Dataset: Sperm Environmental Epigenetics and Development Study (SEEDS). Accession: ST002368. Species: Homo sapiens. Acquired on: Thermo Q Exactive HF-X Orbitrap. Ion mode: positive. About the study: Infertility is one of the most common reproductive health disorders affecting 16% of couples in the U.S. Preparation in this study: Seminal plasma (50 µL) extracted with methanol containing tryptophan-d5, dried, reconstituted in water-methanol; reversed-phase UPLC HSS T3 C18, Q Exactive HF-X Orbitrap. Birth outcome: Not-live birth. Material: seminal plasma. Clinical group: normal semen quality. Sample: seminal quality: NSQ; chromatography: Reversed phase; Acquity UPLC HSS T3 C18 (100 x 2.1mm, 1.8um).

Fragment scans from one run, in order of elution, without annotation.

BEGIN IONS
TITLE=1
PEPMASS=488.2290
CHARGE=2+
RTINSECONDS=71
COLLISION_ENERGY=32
84.0444 12
84.0818 12
110.0717 55
169.0356 100
179.9997 12
187.1467 23
189.0053 12
212.0062 50
313.9290 21
314.9256 28
337.9660 26
338.9631 28
355.9719 12
423.0093 14
END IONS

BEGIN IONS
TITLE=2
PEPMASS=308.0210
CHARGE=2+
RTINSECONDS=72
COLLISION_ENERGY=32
124.9976 11
129.0178 15
134.0051 9
135.0023 14
144.0079 13
147.9918 18
156.9936 15
158.9949 9
167.0099 13
179.9998 74
181.9976 17
189.0052 56
212.0079 100
212.5096 12
END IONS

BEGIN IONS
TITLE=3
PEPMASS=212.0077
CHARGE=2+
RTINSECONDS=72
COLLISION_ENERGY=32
92.9917 18
101.9967 24
125.0005 34
134.0049 52
135.0022 46
140.9858 18
144.0076 43
147.9919 58
149.9887 16
156.9970 85
158.9951 30
179.9998 100
189.0054 14
248.9918 15
END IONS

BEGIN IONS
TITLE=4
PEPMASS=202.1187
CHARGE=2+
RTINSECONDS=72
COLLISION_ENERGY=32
55.0546 10
60.0558 6
70.0650 20
72.0809 100
84.0444 12
102.0557 9
112.0879 11
130.0503 15
175.1202 16
239.1512 15
286.1514 6
287.1368 15
304.1613 65
305.1639 7
END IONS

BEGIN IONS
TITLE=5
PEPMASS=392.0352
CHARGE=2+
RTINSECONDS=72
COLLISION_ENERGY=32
60.0445 16
84.0445 36
84.0810 24
87.9446 12
110.0716 35
129.1022 26
143.9705 14
149.0233 19
159.9662 25
169.0359 35
179.9993 24
189.0052 26
212.0075 100
212.5107 10
END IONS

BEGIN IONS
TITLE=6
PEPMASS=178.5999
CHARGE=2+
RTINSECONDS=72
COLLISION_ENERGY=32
69.0698 9
86.0966 61
88.0215 17
110.0715 100
114.0376 13
114.0551 7
118.9419 12
129.0184 89
132.0653 7
132.9579 10
156.0781 6
159.9454 9
225.1001 25
243.1086 32
END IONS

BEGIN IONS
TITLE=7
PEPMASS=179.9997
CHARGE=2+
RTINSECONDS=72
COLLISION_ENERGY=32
72.0445 22
84.0445 27
89.0073 18
92.9916 29
101.9970 100
111.0023 68
125.0006 25
134.0049 21
144.0658 16
147.9919 17
158.9971 14
162.0764 45
184.9760 24
202.9851 20
END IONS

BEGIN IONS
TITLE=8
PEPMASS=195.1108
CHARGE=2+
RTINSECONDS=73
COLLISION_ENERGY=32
60.0560 8
70.0653 8
72.0809 11
88.0393 18
99.0919 9
110.0237 8
116.0707 9
127.0866 26
152.0707 31
158.0926 6
175.1191 100
176.1220 6
187.1076 13
274.1874 12
END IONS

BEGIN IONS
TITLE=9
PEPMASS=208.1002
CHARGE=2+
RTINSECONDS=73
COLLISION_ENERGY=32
70.0652 7
84.0444 100
116.0705 10
139.0500 5
140.0054 8
143.5794 6
144.0370 6
163.0070 7
172.0324 5
175.1193 20
191.0364 8
208.1032 5
286.1498 30
304.1619 14
END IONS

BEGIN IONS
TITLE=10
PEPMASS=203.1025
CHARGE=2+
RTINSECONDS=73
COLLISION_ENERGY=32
84.0444 100
84.0806 38
85.0283 23
112.1122 39
126.0551 71
129.1384 67
130.0499 26
130.0861 23
134.0047 22
138.0549 72
144.0660 28
168.0649 24
171.5865 24
186.0751 28
END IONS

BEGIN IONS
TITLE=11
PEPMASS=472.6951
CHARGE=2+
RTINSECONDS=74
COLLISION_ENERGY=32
70.0649 9
84.0443 6
110.0719 13
112.0872 7
159.0761 8
175.1193 12
280.0898 40
281.0934 6
408.7017 30
409.2008 9
414.6983 15
415.1952 9
423.7066 100
424.2082 29
END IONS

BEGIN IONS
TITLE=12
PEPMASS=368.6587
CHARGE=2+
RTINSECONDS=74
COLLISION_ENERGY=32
60.0447 100
74.0603 13
84.0445 13
102.0552 13
105.0662 26
175.1189 40
203.0670 23
304.1650 35
307.6235 20
359.6504 17
368.6578 18
433.2041 35
534.2523 26
649.2746 12
END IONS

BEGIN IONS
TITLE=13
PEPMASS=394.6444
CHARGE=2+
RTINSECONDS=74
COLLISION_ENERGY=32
60.0446 59
72.9372 36
89.9399 69
90.9478 35
105.9346 41
131.9507 60
132.9583 42
143.9503 56
145.9660 85
149.9613 32
161.9610 100
173.9612 49
187.9404 75
345.6557 93
END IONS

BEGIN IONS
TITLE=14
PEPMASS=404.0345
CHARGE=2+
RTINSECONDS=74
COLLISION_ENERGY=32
129.0185 8
135.0023 5
144.0078 7
147.0290 5
147.9921 5
156.9936 9
175.0236 6
179.9999 28
181.9967 6
189.0052 24
212.0078 100
212.5094 11
248.9924 5
423.0082 4
END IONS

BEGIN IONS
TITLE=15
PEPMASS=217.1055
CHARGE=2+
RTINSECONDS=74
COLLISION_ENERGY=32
54.2521 4
70.0651 6
84.0445 100
102.0551 8
112.0858 5
116.0712 13
138.3218 4
143.5793 8
175.1192 27
199.0955 18
208.0993 5
286.1516 44
287.1512 7
304.1613 18
END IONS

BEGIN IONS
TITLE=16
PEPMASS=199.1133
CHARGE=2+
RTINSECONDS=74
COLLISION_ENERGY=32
69.0700 10
86.0965 78
110.0714 22
129.0661 6
156.0769 19
157.0723 34
176.0821 7
181.0720 100
220.1195 13
221.1028 18
248.1141 16
249.0984 29
266.1252 8
267.1090 19
END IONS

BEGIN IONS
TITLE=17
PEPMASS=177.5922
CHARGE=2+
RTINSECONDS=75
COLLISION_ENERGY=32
55.0546 22
60.0560 22
70.0653 38
95.0126 23
98.0237 38
110.0237 70
111.0079 28
116.0712 29
129.0184 58
131.0231 62
139.0024 38
141.0066 82
152.0709 86
175.1189 100
END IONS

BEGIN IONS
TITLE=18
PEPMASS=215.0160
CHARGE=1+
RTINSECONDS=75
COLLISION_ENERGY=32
66.1648 3
215.0160 100
END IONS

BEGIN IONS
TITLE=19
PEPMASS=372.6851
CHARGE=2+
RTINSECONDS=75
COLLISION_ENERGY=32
70.0287 5
70.0648 6
84.0443 17
84.0807 16
87.0551 5
88.0395 7
129.1017 6
181.0608 9
259.6554 7
303.2127 4
363.6794 6
364.1690 7
372.6850 100
404.2598 7
END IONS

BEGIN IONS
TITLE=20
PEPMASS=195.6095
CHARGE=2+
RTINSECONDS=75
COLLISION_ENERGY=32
70.0650 9
72.0807 13
84.0441 7
88.0392 20
99.0917 9
110.0238 9
116.0708 10
127.0864 27
152.0707 33
158.0934 7
175.1191 100
176.1216 7
187.1066 11
274.1889 11
END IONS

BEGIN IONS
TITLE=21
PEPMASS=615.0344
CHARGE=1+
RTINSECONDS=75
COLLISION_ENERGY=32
84.9597 18
98.9753 28
124.9912 91
143.0018 56
161.0123 16
168.9808 23
186.9915 50
205.0015 53
248.9914 77
267.0023 25
317.0175 30
361.0086 17
404.9975 78
423.0078 100
END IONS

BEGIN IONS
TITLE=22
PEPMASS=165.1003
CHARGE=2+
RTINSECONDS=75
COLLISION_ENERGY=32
68.9971 8
72.9369 5
87.0084 6
90.9478 9
99.0916 9
104.9634 13
111.0078 6
118.9427 12
120.0797 7
127.0864 7
129.0184 100
132.9587 6
136.9528 5
175.1195 11
END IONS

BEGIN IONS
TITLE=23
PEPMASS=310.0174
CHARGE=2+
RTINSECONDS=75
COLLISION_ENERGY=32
72.0809 43
84.0442 14
118.0862 100
129.0183 20
136.0022 16
136.9983 13
146.0035 15
158.9937 18
181.5014 12
181.9962 68
191.0020 52
213.0113 12
213.5101 22
214.0044 76
END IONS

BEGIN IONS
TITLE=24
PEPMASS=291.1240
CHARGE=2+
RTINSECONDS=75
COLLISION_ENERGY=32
74.0237 7
88.0394 63
98.9847 8
116.0344 16
129.0183 91
130.0499 35
134.0449 100
139.0027 34
147.0288 56
157.0133 38
158.0448 29
175.0237 64
175.1176 6
193.0344 9
END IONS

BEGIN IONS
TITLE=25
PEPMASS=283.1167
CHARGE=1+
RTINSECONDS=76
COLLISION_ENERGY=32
150.0775 78
151.0801 100
268.9773 5
END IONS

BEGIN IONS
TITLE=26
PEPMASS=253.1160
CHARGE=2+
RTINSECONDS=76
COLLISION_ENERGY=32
61.0399 100
70.0652 3
84.0446 28
102.0542 2
110.0714 19
116.0707 4
156.0761 4
158.9745 2
213.0867 2
235.1150 18
247.1407 6
358.1735 9
376.1841 3
END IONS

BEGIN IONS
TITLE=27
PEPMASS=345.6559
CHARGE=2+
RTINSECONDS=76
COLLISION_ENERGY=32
60.0446 100
84.0443 18
102.0551 25
110.0716 66
153.0651 18
158.0929 16
171.0764 36
175.1194 42
181.0611 17
299.1139 50
304.1611 36
345.6561 54
433.2029 29
631.2670 31
END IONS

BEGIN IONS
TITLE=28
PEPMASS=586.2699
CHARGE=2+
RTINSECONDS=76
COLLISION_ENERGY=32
84.0443 6
84.0807 10
105.0660 33
110.0714 21
129.1022 22
181.0612 9
199.0714 5
216.0979 27
218.1510 9
559.7345 6
577.2650 6
577.7655 7
586.2720 100
956.4588 8
END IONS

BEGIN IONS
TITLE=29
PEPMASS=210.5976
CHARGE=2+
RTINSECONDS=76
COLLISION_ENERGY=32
56.0498 27
58.0653 7
74.0601 48
84.0444 18
110.0713 44
129.0183 20
136.0755 10
139.0028 9
147.0285 10
156.0769 100
157.0135 9
175.0241 15
301.1298 19
319.1403 19
END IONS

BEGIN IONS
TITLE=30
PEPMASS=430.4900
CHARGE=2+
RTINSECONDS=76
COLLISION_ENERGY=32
110.0714 68
159.0765 58
182.9759 27
183.9801 27
224.0097 41
238.9676 100
249.9888 27
295.9959 30
321.9766 24
339.9821 29
367.9777 32
385.9908 68
386.9887 26
551.2492 37
END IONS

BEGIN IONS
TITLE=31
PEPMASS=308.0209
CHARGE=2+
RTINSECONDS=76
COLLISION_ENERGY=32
125.0003 16
129.0181 19
134.0059 11
135.0026 18
144.0070 16
147.9917 19
156.9950 24
158.9966 10
167.0113 14
179.9999 91
181.9974 21
189.0050 59
212.0075 100
248.9928 10
END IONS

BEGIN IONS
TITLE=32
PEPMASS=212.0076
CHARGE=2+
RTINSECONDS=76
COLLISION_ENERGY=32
92.9918 16
101.9968 21
115.9946 13
125.0005 33
134.0049 45
135.0023 46
140.9855 17
144.0078 32
147.9921 56
149.9894 14
156.9973 73
158.9949 31
179.9998 100
248.9915 14
END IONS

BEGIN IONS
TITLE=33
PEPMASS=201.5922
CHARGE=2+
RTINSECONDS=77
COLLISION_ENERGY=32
56.0498 50
58.0654 22
84.0444 25
110.0714 68
128.1073 6
136.0760 13
156.0770 100
157.0807 6
184.1331 15
228.1126 7
273.1336 6
299.1134 14
301.1298 12
319.1409 8
END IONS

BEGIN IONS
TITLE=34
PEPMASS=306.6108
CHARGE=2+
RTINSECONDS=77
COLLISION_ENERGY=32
56.0498 30
74.0602 52
84.0445 27
110.0712 43
129.1019 18
156.0768 68
201.5921 67
210.5972 100
211.0992 19
215.9713 19
241.9523 21
287.9563 77
288.9578 21
319.1399 68
END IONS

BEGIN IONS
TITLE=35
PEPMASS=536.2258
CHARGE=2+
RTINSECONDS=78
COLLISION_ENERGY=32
87.0554 6
110.0714 22
159.0762 19
175.1195 9
187.0716 6
328.6594 10
404.2293 10
443.1957 8
478.7122 8
519.2504 11
527.2255 6
527.7164 11
536.2266 100
656.3112 9
END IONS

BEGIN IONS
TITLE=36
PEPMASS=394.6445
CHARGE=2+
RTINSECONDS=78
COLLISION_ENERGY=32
60.0447 51
84.0448 12
89.9398 10
137.0455 11
145.9659 14
161.9610 18
171.0769 11
175.1188 19
304.1611 20
336.6481 10
345.6565 100
346.1581 17
433.2041 16
631.2726 16
END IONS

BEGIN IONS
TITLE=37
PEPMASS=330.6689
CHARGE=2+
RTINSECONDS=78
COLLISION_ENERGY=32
72.0809 55
84.0809 27
87.0553 47
88.0393 54
129.1023 100
172.0715 23
209.0921 47
226.1183 25
239.1509 25
240.1338 38
262.1396 25
372.1862 26
373.1725 49
390.1967 25
END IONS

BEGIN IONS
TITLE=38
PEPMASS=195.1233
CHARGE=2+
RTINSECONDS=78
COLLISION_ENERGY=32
69.0701 13
84.0444 12
84.0809 30
86.0965 100
102.0553 6
125.0714 9
129.1024 46
130.0863 19
147.1129 15
157.0967 5
175.1194 5
240.1345 9
258.1453 35
276.1557 5
END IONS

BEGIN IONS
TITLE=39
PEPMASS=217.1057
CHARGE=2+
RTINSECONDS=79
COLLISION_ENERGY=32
70.0652 9
74.0601 22
84.0444 100
102.0546 8
116.0706 93
170.9139 18
175.1193 24
188.9234 15
198.9809 15
199.0962 18
202.9641 5
286.1507 42
287.1498 5
304.1603 16
END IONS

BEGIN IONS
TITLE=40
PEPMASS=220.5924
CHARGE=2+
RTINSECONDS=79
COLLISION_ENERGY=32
82.0650 6
83.0602 5
84.0444 14
110.0724 100
147.0659 7
156.0769 37
197.6029 21
198.1042 5
201.9562 7
249.0983 8
257.1402 10
267.1080 7
285.1333 6
303.1437 7
END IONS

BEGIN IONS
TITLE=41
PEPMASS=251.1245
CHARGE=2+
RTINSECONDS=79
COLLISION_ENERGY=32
70.0652 100
85.0284 5
88.0392 17
116.0707 41
136.0757 19
194.0853 5
196.0608 4
213.0882 6
255.1086 27
272.1351 24
315.1776 9
358.1835 9
386.1779 19
387.1631 31
END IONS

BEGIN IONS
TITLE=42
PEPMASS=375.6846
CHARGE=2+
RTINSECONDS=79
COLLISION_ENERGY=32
60.0447 28
84.0441 24
84.0808 41
106.0499 43
129.1023 27
155.9743 100
195.0859 37
201.9798 44
219.9913 29
224.0022 33
242.0116 54
270.0062 59
271.9852 23
313.9938 27
END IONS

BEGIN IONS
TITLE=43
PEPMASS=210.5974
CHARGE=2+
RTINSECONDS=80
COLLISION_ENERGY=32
56.0497 31
58.0653 11
74.0602 50
84.0445 17
110.0714 51
129.0182 19
136.0752 9
144.9956 13
147.0274 6
156.0769 100
175.0238 9
299.1094 7
301.1309 23
319.1391 19
END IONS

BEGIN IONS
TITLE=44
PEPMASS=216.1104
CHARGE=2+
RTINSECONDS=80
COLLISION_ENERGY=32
72.0806 25
84.0441 28
84.0809 23
116.0707 20
126.0167 20
152.0190 31
155.9737 15
170.0297 100
170.9142 24
173.9856 40
188.0408 20
188.9241 25
216.1086 80
234.0449 24
END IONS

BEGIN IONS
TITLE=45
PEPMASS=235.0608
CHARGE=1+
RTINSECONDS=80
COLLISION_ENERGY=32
217.0503 4
235.0607 100
END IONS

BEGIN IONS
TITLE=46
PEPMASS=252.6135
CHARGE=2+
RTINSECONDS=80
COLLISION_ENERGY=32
70.0652 15
72.0808 20
84.0444 61
102.0550 19
110.0715 38
130.0500 32
136.0752 25
156.0771 19
167.0926 27
178.0603 28
195.0879 100
224.0913 16
235.1187 14
358.1515 25
END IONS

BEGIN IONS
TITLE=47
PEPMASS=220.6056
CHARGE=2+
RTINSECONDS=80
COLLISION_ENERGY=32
83.0603 4
84.0444 10
110.0719 100
111.0746 4
147.0655 4
156.0770 33
197.6028 28
198.1038 7
212.1172 4
220.6048 16
257.1390 9
267.1096 4
285.1321 8
303.1452 7
END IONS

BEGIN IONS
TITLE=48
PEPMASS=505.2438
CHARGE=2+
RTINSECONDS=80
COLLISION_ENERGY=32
84.0444 6
110.0715 18
129.1021 6
159.0764 16
195.0874 7
270.1079 8
404.2148 6
431.2738 8
438.7255 4
474.2450 5
474.7395 6
483.2494 100
483.7507 39
568.3328 9
END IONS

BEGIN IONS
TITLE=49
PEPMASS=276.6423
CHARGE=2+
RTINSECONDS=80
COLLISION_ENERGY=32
84.0444 100
84.0807 42
84.9600 21
102.0552 26
124.9912 75
129.1022 36
130.0501 98
143.0018 40
148.0605 49
205.0009 44
241.0815 68
248.9910 50
258.1460 21
259.0916 94
END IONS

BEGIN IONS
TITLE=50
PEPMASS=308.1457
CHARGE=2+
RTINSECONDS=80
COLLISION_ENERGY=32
70.0652 100
87.0553 30
88.0394 27
116.0707 59
130.0499 22
161.0450 32
179.0559 30
196.0597 9
289.9903 16
386.2131 10
442.1706 9
467.1530 9
501.2238 18
511.2318 11
END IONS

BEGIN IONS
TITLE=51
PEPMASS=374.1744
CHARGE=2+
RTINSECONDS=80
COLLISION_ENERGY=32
84.0445 29
84.0808 35
88.0394 17
101.0709 20
110.0714 40
129.1023 61
130.0500 46
136.0757 86
147.0765 67
167.0926 21
195.0877 50
310.1395 24
365.6630 21
374.1741 100
END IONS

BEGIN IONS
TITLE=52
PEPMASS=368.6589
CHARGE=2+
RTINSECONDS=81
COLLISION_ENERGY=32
60.0446 100
74.0602 29
84.0448 33
84.0811 30
105.0664 31
129.1030 46
175.1189 49
203.0661 30
266.9990 29
304.1673 53
307.6254 28
359.6579 36
433.2015 45
534.2493 32
END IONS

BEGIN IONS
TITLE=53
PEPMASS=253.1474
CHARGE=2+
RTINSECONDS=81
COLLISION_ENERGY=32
72.0809 36
84.0445 69
102.0549 18
110.0714 80
122.0706 13
130.0502 41
136.0757 26
156.0764 34
167.0925 31
178.0607 28
195.0876 100
235.0041 15
235.1193 34
358.1505 27
END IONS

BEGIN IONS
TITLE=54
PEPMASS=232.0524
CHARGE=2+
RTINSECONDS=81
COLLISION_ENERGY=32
126.0167 20
134.9763 24
135.0117 22
143.9818 16
159.0473 72
177.0580 26
184.0134 20
196.0320 21
205.0366 92
205.5375 19
214.0418 100
214.5425 21
215.0045 19
251.0259 47
END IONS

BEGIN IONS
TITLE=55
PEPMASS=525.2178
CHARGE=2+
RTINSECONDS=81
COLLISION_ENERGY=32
84.0809 19
110.0716 35
129.1025 20
159.0765 22
167.0930 8
195.0877 13
270.1089 8
276.1545 8
314.1360 6
429.6959 12
494.2183 10
494.7184 7
503.2234 100
503.7239 43
END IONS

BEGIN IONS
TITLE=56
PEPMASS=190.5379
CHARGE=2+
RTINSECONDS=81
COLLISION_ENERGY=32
84.0445 24
96.9967 4
111.0112 6
126.0167 11
130.0499 46
131.0162 12
135.0239 6
158.9832 7
159.0473 100
176.9934 7
177.0576 21
215.0050 6
233.0153 26
251.0258 33
END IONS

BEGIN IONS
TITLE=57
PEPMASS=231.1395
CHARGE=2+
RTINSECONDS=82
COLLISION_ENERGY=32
106.0499 19
126.0166 20
134.9761 18
135.0116 23
143.9820 25
159.0471 79
177.0578 37
184.0130 23
196.0313 19
205.0365 100
214.0417 97
223.0472 16
233.0155 39
251.0257 62
END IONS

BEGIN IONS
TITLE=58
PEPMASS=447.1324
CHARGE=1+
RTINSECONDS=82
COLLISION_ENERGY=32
84.0447 3
84.0811 3
110.0715 12
187.1446 2
235.0608 100
237.0111 3
255.0196 5
393.0646 4
411.0247 11
429.0326 4
END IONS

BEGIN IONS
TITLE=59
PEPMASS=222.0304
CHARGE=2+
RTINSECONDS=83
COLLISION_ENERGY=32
117.0112 13
126.0168 100
126.0544 26
135.0223 80
138.0549 34
144.0657 13
159.0468 17
168.0267 9
168.0653 10
181.0166 19
186.0760 9
190.0220 16
204.0869 10
248.9893 11
END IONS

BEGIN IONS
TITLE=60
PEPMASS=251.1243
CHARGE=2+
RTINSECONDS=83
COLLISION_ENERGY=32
70.0653 15
110.0714 6
116.0707 6
158.9786 25
159.0486 4
174.9717 6
176.9893 27
195.0092 5
212.9875 9
215.0048 27
233.0155 100
239.0051 6
269.0371 9
387.1689 5
END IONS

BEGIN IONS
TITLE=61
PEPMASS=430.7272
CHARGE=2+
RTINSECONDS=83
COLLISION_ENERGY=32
84.0445 11
84.0808 51
102.0547 8
129.1024 100
141.0657 15
159.0761 16
187.0708 9
187.1084 14
195.1129 7
204.1345 15
240.1338 15
337.6956 13
395.0774 7
430.7270 99
END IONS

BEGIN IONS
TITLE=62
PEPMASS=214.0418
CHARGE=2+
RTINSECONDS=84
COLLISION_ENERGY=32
56.0498 100
134.9768 23
140.0017 32
143.9818 36
168.0768 29
170.0941 33
175.9719 24
184.0129 22
186.0069 37
197.0558 52
204.0186 23
205.0366 55
214.0411 23
251.0263 22
END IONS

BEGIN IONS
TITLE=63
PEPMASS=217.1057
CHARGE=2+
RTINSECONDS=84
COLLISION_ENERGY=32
70.0653 6
74.0601 25
84.0446 3
116.0706 100
199.1075 8
END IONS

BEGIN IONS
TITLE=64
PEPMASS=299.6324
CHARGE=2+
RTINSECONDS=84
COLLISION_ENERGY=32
70.0652 97
88.0394 20
112.0876 7
116.0707 30
235.0135 8
253.0254 23
265.0197 18
267.0013 16
281.0511 100
282.0528 27
283.0337 46
284.0324 11
285.0247 15
302.0601 18
END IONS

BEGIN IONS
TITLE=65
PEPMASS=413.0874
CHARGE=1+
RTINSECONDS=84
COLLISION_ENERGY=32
234.9521 11
249.9955 6
254.9565 7
266.9963 6
272.9660 18
297.0032 19
310.9805 9
321.0401 10
327.1415 6
339.0492 6
353.0316 7
357.0106 5
377.0679 23
395.0779 100
END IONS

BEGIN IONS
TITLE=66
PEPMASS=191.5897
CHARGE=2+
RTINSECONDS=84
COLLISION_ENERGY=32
84.0444 11
96.9954 8
111.0109 9
130.0501 12
131.0161 13
137.0709 8
144.9579 7
145.9664 10
159.0473 100
159.9460 7
160.0484 11
177.0578 29
177.9568 12
252.0269 7
END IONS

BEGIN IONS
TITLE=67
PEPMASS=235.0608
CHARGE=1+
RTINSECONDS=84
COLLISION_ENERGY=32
65.0175 1
203.0100 1
217.0489 4
235.0610 100
END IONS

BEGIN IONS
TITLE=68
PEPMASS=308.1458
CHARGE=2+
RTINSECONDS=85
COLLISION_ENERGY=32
70.0652 100
87.0554 25
88.0393 30
116.0705 61
196.0618 8
291.1198 10
352.1266 9
386.2081 11
442.1700 11
466.1689 10
467.1576 9
500.2193 9
501.2252 26
511.2291 13
END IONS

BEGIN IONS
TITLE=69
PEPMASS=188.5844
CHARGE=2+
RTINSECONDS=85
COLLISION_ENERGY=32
91.0543 8
107.0494 11
110.0713 51
116.0707 30
117.0741 45
119.0493 13
122.0713 23
136.0759 100
150.0660 12
165.0538 9
167.0927 30
174.9702 12
178.0611 25
195.0872 30
END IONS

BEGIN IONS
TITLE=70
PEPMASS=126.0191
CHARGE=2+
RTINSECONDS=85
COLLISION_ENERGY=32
70.0655 4
80.0494 13
81.0336 6
82.0654 6
84.0445 100
98.0599 12
104.9932 19
108.0446 38
109.0275 10
113.9985 28
126.0190 7
134.9427 5
152.9527 7
170.9651 4
END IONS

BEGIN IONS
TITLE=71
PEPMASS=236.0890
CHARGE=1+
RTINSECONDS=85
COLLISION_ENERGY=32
59.0118 14
59.0189 10
165.0666 9
166.0726 100
183.9093 6
194.0702 27
218.0532 43
END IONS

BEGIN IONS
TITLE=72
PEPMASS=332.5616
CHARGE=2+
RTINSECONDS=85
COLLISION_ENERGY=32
97.0285 11
120.0656 6
123.0553 100
124.0586 5
136.0618 74
137.0647 3
159.0475 27
177.0574 9
232.0826 5
243.0682 4
261.0776 5
315.0334 3
348.0706 7
428.0368 12
END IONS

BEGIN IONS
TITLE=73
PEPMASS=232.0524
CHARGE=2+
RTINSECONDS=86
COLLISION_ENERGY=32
84.9598 24
140.0019 45
157.9749 18
159.0474 28
167.9968 72
177.0582 11
186.0072 100
203.9803 14
204.0185 24
205.0362 40
214.0010 15
214.0424 39
214.5422 11
251.0264 22
END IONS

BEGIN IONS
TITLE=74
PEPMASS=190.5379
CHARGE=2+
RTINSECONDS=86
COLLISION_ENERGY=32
61.0399 12
84.0446 47
98.0967 9
126.0161 15
130.0501 100
131.0173 10
135.0237 11
144.1021 51
144.9585 19
159.0474 67
162.9694 9
177.0595 12
233.0155 36
251.0254 49
END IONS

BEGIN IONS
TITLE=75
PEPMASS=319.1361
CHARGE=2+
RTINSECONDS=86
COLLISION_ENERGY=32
70.0652 3
84.0444 4
84.0809 6
110.0714 100
136.0751 8
138.0665 6
156.0768 16
273.1310 6
297.6754 10
301.1291 14
319.1393 66
386.2038 4
387.1914 3
615.2844 13
END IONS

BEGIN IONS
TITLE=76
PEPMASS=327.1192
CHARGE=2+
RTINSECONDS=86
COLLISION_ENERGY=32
70.0653 39
88.0395 16
212.0726 23
251.0344 26
254.1250 45
260.5832 19
269.0449 41
269.5885 19
285.0493 16
318.1143 100
318.6147 28
327.1213 90
385.1898 21
403.2036 16
END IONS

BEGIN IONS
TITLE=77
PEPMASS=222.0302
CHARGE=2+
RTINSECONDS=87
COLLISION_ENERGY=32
84.0444 14
126.0168 100
126.0546 62
126.5180 12
135.0221 88
138.0550 92
144.0655 34
166.1139 29
168.0657 29
181.0170 21
186.0762 27
190.0220 22
204.0858 25
225.0429 24
END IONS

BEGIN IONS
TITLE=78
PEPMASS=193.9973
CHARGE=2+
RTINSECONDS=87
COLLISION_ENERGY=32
106.9891 16
111.0081 12
115.9943 100
124.9998 81
135.0434 11
139.0029 39
148.9998 25
157.0144 12
158.0034 11
168.9818 12
184.9911 13
186.9916 16
212.9710 26
230.9824 23
END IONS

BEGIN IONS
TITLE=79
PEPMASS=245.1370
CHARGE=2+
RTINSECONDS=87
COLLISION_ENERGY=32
70.0652 14
72.0808 25
84.0444 26
84.0806 6
104.1070 16
116.0707 64
129.1022 21
181.0961 11
191.0814 7
209.0921 14
213.6205 15
227.1030 100
240.1328 8
355.1627 12
END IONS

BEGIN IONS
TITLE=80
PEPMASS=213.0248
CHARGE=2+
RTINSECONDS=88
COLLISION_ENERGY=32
88.0756 6
95.0129 25
104.9933 9
110.0714 35
113.9988 15
117.0115 13
126.0167 100
126.5175 9
135.0221 85
135.5217 8
156.0772 9
159.0474 8
195.0842 7
196.0589 15
END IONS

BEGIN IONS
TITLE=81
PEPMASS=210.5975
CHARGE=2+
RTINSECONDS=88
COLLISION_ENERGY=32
56.0499 26
70.0653 16
74.0601 55
84.0446 21
110.0716 47
129.0185 21
130.9822 18
144.9968 40
156.0770 100
164.0720 19
192.1014 23
229.0004 29
301.1289 15
319.1406 20
END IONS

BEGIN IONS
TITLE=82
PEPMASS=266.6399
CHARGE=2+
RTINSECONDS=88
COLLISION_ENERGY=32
55.0545 10
70.0652 14
72.0808 100
84.0444 20
102.0550 17
112.0869 8
130.0499 11
148.0603 9
157.1084 7
239.1502 26
256.1765 10
259.0924 8
415.1933 9
433.2038 32
END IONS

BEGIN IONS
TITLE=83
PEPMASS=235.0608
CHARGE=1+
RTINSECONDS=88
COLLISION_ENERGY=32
60.8974 2
69.0147 1
95.9739 1
128.1687 2
133.1234 1
217.0501 3
235.0609 100
END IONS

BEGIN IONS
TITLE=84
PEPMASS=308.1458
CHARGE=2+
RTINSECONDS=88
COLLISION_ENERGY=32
70.0288 13
70.0652 100
87.0552 36
88.0391 24
116.0706 53
185.0547 9
221.5821 7
239.7640 7
327.1364 8
386.2114 22
442.1648 13
467.1577 8
483.2038 8
501.2302 29
END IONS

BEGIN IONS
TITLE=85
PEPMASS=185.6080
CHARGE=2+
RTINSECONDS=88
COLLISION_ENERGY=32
56.0498 23
58.0653 11
74.0601 36
84.0444 18
86.0965 7
110.0715 38
126.0550 11
156.0770 100
157.0801 6
166.0611 6
249.1339 8
251.1496 10
269.1613 16
295.1395 5
END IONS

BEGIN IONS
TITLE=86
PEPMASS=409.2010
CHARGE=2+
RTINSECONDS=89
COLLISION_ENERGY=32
75.0555 46
84.0809 35
110.0715 86
129.0681 19
129.1024 64
136.0762 35
169.0614 32
186.0873 34
304.6687 16
319.0602 41
319.1436 25
400.6876 19
409.2018 100
504.2222 20
END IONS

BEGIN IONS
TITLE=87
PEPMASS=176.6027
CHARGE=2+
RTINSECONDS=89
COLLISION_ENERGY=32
56.0498 24
58.0654 11
78.9847 24
84.0443 12
86.0959 5
96.9952 23
110.0714 38
131.0163 6
133.0308 5
135.0109 48
156.0770 68
159.0473 100
249.1343 9
269.1591 4
END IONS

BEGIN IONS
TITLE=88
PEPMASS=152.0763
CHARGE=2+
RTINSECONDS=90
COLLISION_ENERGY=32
69.0448 5
95.0605 7
96.0556 9
99.5550 6
103.0543 12
110.0231 5
110.0715 79
111.0745 4
120.0809 100
121.0647 5
121.0843 7
122.5578 25
124.0509 25
156.0770 45
END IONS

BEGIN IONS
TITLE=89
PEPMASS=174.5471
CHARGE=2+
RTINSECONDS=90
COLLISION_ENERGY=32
60.0558 23
70.0652 27
84.9598 18
100.9914 14
111.0083 23
116.0703 39
129.0172 16
130.0992 14
136.0757 24
139.0026 100
157.0122 28
158.0925 14
160.0132 23
161.0110 14
END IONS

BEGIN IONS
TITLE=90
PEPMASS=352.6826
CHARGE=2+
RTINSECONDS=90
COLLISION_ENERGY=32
84.0444 100
84.0811 55
101.0716 36
102.0552 29
110.0714 70
129.1022 89
130.0507 82
136.0757 76
147.0767 79
290.1096 41
343.6798 33
344.1773 34
346.5156 28
346.8521 29
END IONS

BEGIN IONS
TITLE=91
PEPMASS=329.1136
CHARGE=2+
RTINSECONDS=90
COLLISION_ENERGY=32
84.0445 8
91.0543 9
119.0488 9
129.1019 9
130.0498 23
136.0759 100
147.0759 49
287.0714 23
304.0972 29
305.0799 35
310.1391 33
322.1060 10
348.0896 31
366.0973 15
END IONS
